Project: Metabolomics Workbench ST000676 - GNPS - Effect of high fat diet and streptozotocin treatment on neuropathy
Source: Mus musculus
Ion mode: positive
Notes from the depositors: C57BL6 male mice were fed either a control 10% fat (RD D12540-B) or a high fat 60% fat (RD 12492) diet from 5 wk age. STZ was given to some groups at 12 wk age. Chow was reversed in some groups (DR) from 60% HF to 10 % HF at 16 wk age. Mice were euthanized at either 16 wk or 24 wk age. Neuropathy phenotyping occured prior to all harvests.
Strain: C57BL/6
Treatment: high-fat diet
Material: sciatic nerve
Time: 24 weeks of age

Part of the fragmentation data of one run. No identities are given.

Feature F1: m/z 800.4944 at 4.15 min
strong (>30%): 800.4984
medium (5-30%): 391.2854 392.2889 393.2914
weak (<5%): 59.0622 149.0234 150.0278 167.0338 279.1575 685.6128

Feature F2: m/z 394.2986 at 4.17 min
strong (>30%): 394.2985
medium (5-30%): 149.0228 150.0258 151.0270 152.0293 377.3246
weak (<5%): 168.0380 169.0359 281.1661 282.1700

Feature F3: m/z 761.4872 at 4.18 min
strong (>30%): 219.1727 761.4815
medium (5-30%): 184.0717 744.4599
weak (<5%): 179.1044 688.3859

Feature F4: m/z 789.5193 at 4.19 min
strong (>30%): 789.5285
medium (5-30%): 184.0730 604.5382
weak (<5%): 185.0792 398.2991 399.2980 603.5297 603.5561 727.2186 772.5342

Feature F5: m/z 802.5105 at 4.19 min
strong (>30%): 802.5160
medium (5-30%): 687.6230
weak (<5%): 59.0617 184.0691 392.2837 413.2622 617.5085 742.4532 749.4598 785.6241

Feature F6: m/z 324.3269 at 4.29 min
strong (>30%): 149.0228 279.1589 324.3251
medium (5-30%): 205.0842
weak (<5%): 86.0967

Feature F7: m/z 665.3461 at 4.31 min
strong (>30%): 665.3497
medium (5-30%): 119.0847 133.0636 237.1633 279.1230 411.1779 429.1887 441.1914
weak (<5%): 235.1499 531.2747

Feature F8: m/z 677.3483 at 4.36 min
strong (>30%): 677.3475
medium (5-30%): 59.0627
weak (<5%): 287.1460 398.2819 420.2588 562.4806 579.5527 617.1749 617.2576 617.3892

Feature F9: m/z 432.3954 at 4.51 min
strong (>30%): 415.2143 432.3965
medium (5-30%): 119.0856 135.0802 397.2757 415.2484 415.2689 415.3644
weak (<5%): 281.1455 358.3059

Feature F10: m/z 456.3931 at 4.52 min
strong (>30%): 415.2742 456.3914
medium (5-30%): 88.1140 119.0250 361.3500 389.3458 414.2687 421.2767 439.3728 439.4482

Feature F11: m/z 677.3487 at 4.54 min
strong (>30%): 677.3469
medium (5-30%): 184.0726
weak (<5%): 59.0614 286.1685 338.3406 339.3394 579.5274 617.1649 642.4022 659.2349

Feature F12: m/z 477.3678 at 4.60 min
strong (>30%): 335.1771 361.0963 417.1590
medium (5-30%): 215.1413 223.0510 271.2044 279.1143 305.0330
weak (<5%): 213.1629 243.1737

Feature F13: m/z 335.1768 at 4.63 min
strong (>30%): 335.1739
medium (5-30%): 149.0224 215.1401 223.0519 243.1722 271.2050 279.1127 283.1444
weak (<5%): 193.0392 266.1014

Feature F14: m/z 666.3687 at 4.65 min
strong (>30%): 621.3101 666.3681
medium (5-30%): 509.1850 565.2481

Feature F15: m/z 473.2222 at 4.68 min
strong (>30%): 417.1594 473.2216
medium (5-30%): 147.0192 361.0955
weak (<5%): 147.1159 165.0300 229.0027 305.0349 361.1920

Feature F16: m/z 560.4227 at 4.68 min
strong (>30%): 560.4224
medium (5-30%): 88.1138 558.6305

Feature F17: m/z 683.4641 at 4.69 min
strong (>30%): 623.3159
medium (5-30%): 510.1891 511.1906 566.2479 567.2534 622.3127
weak (<5%): 621.3124

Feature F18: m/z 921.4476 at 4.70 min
strong (>30%): 643.2915 921.4438
medium (5-30%): 301.1404

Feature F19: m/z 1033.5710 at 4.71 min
strong (>30%): 413.2656 643.2908 1033.5698

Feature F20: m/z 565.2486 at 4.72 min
strong (>30%): 509.1862 565.2485
medium (5-30%): 223.0515 279.1142 335.1759 453.1226
weak (<5%): 215.1425 271.2054 397.0599

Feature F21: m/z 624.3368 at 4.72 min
strong (>30%): 511.1915 512.1918 567.2527 568.2570
medium (5-30%): 224.0544 280.1155 336.1786 455.1329 456.1290 510.1841

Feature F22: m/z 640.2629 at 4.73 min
strong (>30%): 623.3155
medium (5-30%): 455.1296 510.1883 511.1913 566.2515 567.2533 622.3132
weak (<5%): 336.1804 454.1264 509.1860

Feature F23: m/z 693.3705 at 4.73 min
strong (>30%): 578.5219 621.3094 693.3693
medium (5-30%): 271.2039 335.1749 453.1358 509.1882 565.2454 676.4946

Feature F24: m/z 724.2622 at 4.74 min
strong (>30%): 622.3104 623.3152 683.2299
medium (5-30%): 102.1276 103.1315 621.3062 724.2593
weak (<5%): 510.1806 511.2025 567.2493

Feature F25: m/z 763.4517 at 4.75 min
strong (>30%): 143.1532 703.2994 763.4540
medium (5-30%): 143.1178 184.0733 578.5329 621.3173 643.2865
weak (<5%): 509.1830 721.2919

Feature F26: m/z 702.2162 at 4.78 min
strong (>30%): 355.0700 371.1008 643.2926 644.2983 702.2175
medium (5-30%): 223.0639 281.0503 341.0182 429.0855 445.1194

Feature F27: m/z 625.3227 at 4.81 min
strong (>30%): 625.3220
medium (5-30%): 509.1816 512.1900 513.1963 565.2470 569.2594
weak (<5%): 456.1320 457.1355 511.1895 568.2647

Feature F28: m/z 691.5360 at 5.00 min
strong (>30%): 301.1408 413.2668
medium (5-30%): 184.0729 691.5386

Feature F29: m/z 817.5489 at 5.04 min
strong (>30%): 688.3952 817.5469
medium (5-30%): 179.1055 219.1729 470.2299 526.2902 632.3322 744.4561 800.5216
weak (<5%): 582.3575

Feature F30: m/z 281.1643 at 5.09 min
strong (>30%): 149.0223 150.0257 151.0278
medium (5-30%): 206.0897 207.0912 281.1670
weak (<5%): 121.0275 123.0327 205.0839

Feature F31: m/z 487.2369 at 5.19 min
strong (>30%): 417.1570 487.2358
medium (5-30%): 97.0758 147.0177 229.0017
weak (<5%): 165.0315 301.1377 305.0337 361.0924

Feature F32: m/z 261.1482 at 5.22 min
strong (>30%): 98.9754 159.0333
medium (5-30%): 99.9786 139.9996 141.0061 160.0338 177.0382 201.0616 220.0910 226.1511

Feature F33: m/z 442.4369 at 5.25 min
strong (>30%): 59.0626 425.3630 442.4328
medium (5-30%): 141.0900 382.2889 384.3296 407.2618 407.3884 425.2852 425.4011

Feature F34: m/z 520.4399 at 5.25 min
strong (>30%): 88.1131 351.2948 503.3114 503.3734
medium (5-30%): 102.1309 129.1085 369.2908 369.3568
weak (<5%): 130.1603 133.0798

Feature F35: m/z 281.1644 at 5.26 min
strong (>30%): 149.0217 150.0251 151.0269
medium (5-30%): 206.0879 207.0908 281.1643
weak (<5%): 121.0269 122.0329 123.0348

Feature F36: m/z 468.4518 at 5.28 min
strong (>30%): 59.0621 283.1738 468.4571
medium (5-30%): 177.1083 433.4216 450.4563 451.3676 451.3977 451.4128 451.4368

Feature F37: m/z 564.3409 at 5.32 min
strong (>30%): 564.3420
medium (5-30%): 219.1713 260.1667 346.1709 529.3867 547.3933
weak (<5%): 203.1445 217.1584 263.1291 413.3277

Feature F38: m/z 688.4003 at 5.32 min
strong (>30%): 586.1868 630.4501 688.4037
medium (5-30%): 219.1715 391.2831 392.2862 571.3798 630.4794 632.3335 671.4525

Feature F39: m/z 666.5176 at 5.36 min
strong (>30%): 608.4609 621.3459
medium (5-30%): 666.5167
weak (<5%): 184.0731 590.4630

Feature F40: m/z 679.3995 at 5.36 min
strong (>30%): 679.3954
medium (5-30%): 59.0619 184.0723 621.3434
weak (<5%): 185.0751 677.3476

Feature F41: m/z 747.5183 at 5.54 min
strong (>30%): 301.1407 469.3311
medium (5-30%): 184.0694 621.4856 649.5059 649.5341 687.3204 689.5623 689.5924
weak (<5%): 632.5803

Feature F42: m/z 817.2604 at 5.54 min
strong (>30%): 219.1733 817.2563
medium (5-30%): 59.0655 179.1064 470.2393 526.2892 637.5937 688.3893 800.5015 800.5335

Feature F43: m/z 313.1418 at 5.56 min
strong (>30%): 91.0542 149.0220 205.0834 313.1441
medium (5-30%): 239.0722 271.1619 296.2007
weak (<5%): 65.0404 245.2208 296.1475

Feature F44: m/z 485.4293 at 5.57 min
strong (>30%): 485.4350
medium (5-30%): 59.0619 468.4597
weak (<5%): 256.2562

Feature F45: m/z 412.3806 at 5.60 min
strong (>30%): 412.3804
medium (5-30%): 156.1347 297.2756 395.3953
weak (<5%): 174.1457 324.3225 338.3344 394.4134 394.4358 395.2758

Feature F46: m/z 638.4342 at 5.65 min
strong (>30%): 621.3077 638.4345
medium (5-30%): 88.1125 509.1870 565.2471
weak (<5%): 279.1159 335.1763 453.1260

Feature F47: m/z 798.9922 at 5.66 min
strong (>30%): 391.2841 613.5142 614.5184
medium (5-30%): 149.0236 327.2845 613.4923 613.5507 618.5754 741.5485 780.6335

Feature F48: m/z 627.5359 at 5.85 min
strong (>30%): 627.5339
medium (5-30%): 341.3055 497.4139 609.4657
weak (<5%): 203.1789 267.2677 269.2253 395.3165 420.3862 625.5310

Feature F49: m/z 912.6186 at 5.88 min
strong (>30%): 727.5653 854.5660
weak (<5%): 184.0739

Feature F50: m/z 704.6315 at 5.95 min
strong (>30%): 184.0723 185.0746
medium (5-30%): 124.9991 184.9612 686.5689 702.3334
weak (<5%): 86.0972 184.8555

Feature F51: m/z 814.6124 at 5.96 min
strong (>30%): 629.5423 756.5556
medium (5-30%): 184.0716 627.5341 628.5358
weak (<5%): 341.3037 342.3079

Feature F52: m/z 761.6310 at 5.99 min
strong (>30%): 184.0726 703.5751
weak (<5%): 576.5077 620.5327

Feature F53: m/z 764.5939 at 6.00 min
strong (>30%): 623.5030
medium (5-30%): 184.0726 337.2732 579.5271 706.5396
weak (<5%): 578.5204

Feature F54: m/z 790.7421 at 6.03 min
strong (>30%): 604.5392 605.5416
medium (5-30%): 369.3518 603.5357 649.5134
weak (<5%): 404.3892

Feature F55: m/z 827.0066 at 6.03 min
strong (>30%): 603.5389 627.5358 826.9970
medium (5-30%): 457.2063 628.5398 641.5499 646.6144 740.4653 778.4346 808.6658

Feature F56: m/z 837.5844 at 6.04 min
strong (>30%): 652.5400
medium (5-30%): 651.5370

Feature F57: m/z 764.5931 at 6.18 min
strong (>30%): 623.5033 706.5383
medium (5-30%): 184.0725

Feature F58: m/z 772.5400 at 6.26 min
strong (>30%): 385.2745 772.5322
medium (5-30%): 339.2899 388.2615 631.5099
weak (<5%): 336.2897 434.2656 508.2822 587.5418 754.5234

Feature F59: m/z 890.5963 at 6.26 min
strong (>30%): 705.5809 890.5956
medium (5-30%): 613.5558 790.6562 792.6616 810.6686 832.5860
weak (<5%): 630.6089 807.5752 873.5852

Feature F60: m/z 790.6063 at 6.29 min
strong (>30%): 605.5483 732.5532
medium (5-30%): 184.0725 649.5184

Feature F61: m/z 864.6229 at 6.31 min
strong (>30%): 806.5704
medium (5-30%): 184.0723 679.5657

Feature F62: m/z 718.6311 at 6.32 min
strong (>30%): 184.0726 185.0756
medium (5-30%): 577.5170 700.5841 716.3002
weak (<5%): 124.9996

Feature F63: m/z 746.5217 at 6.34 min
strong (>30%): 603.5340
medium (5-30%): 184.0718 339.2881 383.2591 566.5510 584.5579 729.5414
weak (<5%): 548.5421 605.5466

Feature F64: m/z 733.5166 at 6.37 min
strong (>30%): 184.0724 185.0752
medium (5-30%): 731.2178
weak (<5%): 124.9989

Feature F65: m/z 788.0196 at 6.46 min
strong (>30%): 603.5348
medium (5-30%): 184.0722
weak (<5%): 185.0743

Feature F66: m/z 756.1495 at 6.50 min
strong (>30%): 184.0712 738.5858
medium (5-30%): 262.2473 558.5178 572.4720 576.5305 697.4705 731.5992 732.5457 737.6122

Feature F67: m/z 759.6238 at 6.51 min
strong (>30%): 184.0726 185.0756
medium (5-30%): 124.9996 757.1519

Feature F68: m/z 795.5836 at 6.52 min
strong (>30%): 579.5323 795.5757
medium (5-30%): 610.5651 626.5212 654.5538 777.6041 778.5653
weak (<5%): 608.5588 652.5355 653.5496

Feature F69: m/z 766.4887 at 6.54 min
strong (>30%): 625.5171
medium (5-30%): 339.2885

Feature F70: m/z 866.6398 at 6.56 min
strong (>30%): 681.5811 808.5836
medium (5-30%): 184.0727

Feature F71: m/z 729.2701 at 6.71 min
strong (>30%): 264.2680 549.5433 710.5925 711.5956
medium (5-30%): 265.2711 530.5290 531.5327 548.5412 567.5533
weak (<5%): 566.5491

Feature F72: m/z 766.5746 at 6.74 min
strong (>30%): 625.5204 766.5662
medium (5-30%): 184.0725
weak (<5%): 339.2890

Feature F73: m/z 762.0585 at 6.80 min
strong (>30%): 184.0727 185.0751
medium (5-30%): 124.9998 759.1627
weak (<5%): 86.0972

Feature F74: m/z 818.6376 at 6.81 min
strong (>30%): 760.5867
medium (5-30%): 184.0731 677.5516

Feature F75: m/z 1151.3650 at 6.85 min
strong (>30%): 760.5851 782.5665 1151.3580
medium (5-30%): 184.0750 723.4988 761.5998 783.5668

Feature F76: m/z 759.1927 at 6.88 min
strong (>30%): 184.0720
medium (5-30%): 185.0741 560.5408 561.5370 578.5532 579.5527 740.6029 741.6046
weak (<5%): 264.2689 605.5461

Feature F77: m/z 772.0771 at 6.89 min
strong (>30%): 184.0720 753.6025 760.5845 761.5867
medium (5-30%): 591.5517 592.5662 610.5776 630.5443 754.6058 772.0770

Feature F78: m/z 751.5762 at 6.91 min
strong (>30%): 361.2735 362.2777 390.2754 391.2801 610.5253
medium (5-30%): 388.2910 484.2853 485.2864 609.5302 733.5356

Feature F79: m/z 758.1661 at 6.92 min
strong (>30%): 184.0727 740.5980
medium (5-30%): 264.2696 560.5393 578.5508 739.6254
weak (<5%): 548.5386 596.5558

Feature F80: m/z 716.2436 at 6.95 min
strong (>30%): 325.2737 326.2732 339.2920 340.2934 341.2949 574.5359 575.4865 575.5054 601.5292
medium (5-30%): 184.0650

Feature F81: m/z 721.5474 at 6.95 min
strong (>30%): 580.5266 721.5484
medium (5-30%): 578.5180 579.5217
weak (<5%): 577.5206 606.5504

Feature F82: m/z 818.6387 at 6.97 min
strong (>30%): 633.5801 760.5848
medium (5-30%): 184.0724 677.5499

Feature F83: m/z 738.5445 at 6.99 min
strong (>30%): 738.5484
medium (5-30%): 361.2721 378.2748 597.5226
weak (<5%): 184.0727 203.1781 280.2951 484.2831 720.5253 721.4964

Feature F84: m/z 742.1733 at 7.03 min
strong (>30%): 562.5541 627.5321 724.6088
medium (5-30%): 184.0779 264.2638 544.5272 562.5822 601.5100 601.5416 603.5417

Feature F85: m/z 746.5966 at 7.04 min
strong (>30%): 605.5413
medium (5-30%): 603.5363 604.5392
weak (<5%): 184.0728

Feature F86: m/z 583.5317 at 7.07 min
strong (>30%): 548.4743
medium (5-30%): 285.2426 286.2473 311.2583 312.2583 337.2735 338.2771 566.4896

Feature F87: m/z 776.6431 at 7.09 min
strong (>30%): 184.0733 385.2741 387.2898 390.2770 635.5392
medium (5-30%): 185.0762 392.2929 579.5281 591.5663 758.5492

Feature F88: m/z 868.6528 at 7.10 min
strong (>30%): 683.5978 810.6027
medium (5-30%): 184.0732

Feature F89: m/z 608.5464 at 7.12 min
strong (>30%): 311.2570 337.2733 573.4861
medium (5-30%): 591.4984
weak (<5%): 263.2373

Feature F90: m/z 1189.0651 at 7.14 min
strong (>30%): 1183.3848 1183.7180
medium (5-30%): 937.1022 1050.1960 1087.3357 1120.3577 1120.6932 1173.2654 1177.7180 1189.0658

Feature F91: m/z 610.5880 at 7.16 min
strong (>30%): 575.4926 592.5650 610.5869
medium (5-30%): 59.0629 264.2682 312.2613 338.2783 339.2806 574.5546 593.5036

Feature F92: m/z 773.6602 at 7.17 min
strong (>30%): 575.5601 593.5708 755.6232
medium (5-30%): 264.2690 265.2724 563.5610 574.5563 577.5750 592.5672 611.5818

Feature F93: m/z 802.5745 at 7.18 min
strong (>30%): 802.5791
medium (5-30%): 184.0712 390.2766 413.3035 522.3550 661.5550 744.5876
weak (<5%): 639.6111 640.6110 770.6098

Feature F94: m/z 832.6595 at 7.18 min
strong (>30%): 774.6008 832.6557
medium (5-30%): 184.0717

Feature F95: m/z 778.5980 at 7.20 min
strong (>30%): 386.2772 387.2798 389.3051 390.2768 637.5541
medium (5-30%): 385.2736 392.2917 393.2950 394.2991 760.5606

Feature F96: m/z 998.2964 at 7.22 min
strong (>30%): 998.2971
medium (5-30%): 281.0511 355.0699 371.0994 429.0928 445.1276
weak (<5%): 341.0167 519.1376 963.2376 963.2695

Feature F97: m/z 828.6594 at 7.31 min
strong (>30%): 770.6042 828.6653
medium (5-30%): 184.0729 648.6147 666.6306 768.5099 810.6730

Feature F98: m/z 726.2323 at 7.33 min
strong (>30%): 337.2741 339.2917 388.2629 585.5337
medium (5-30%): 335.2637 388.2470 390.2806
weak (<5%): 409.2972

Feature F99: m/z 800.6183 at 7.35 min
strong (>30%): 782.6423 800.6277
medium (5-30%): 184.0724 341.3056 602.5743 603.5345 619.5858 620.5900
weak (<5%): 337.2729 601.5752

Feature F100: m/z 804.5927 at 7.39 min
strong (>30%): 804.5948
medium (5-30%): 389.3046 415.3194 417.3353 663.5706 746.6075
weak (<5%): 184.0718 388.2611 390.2769 416.2911
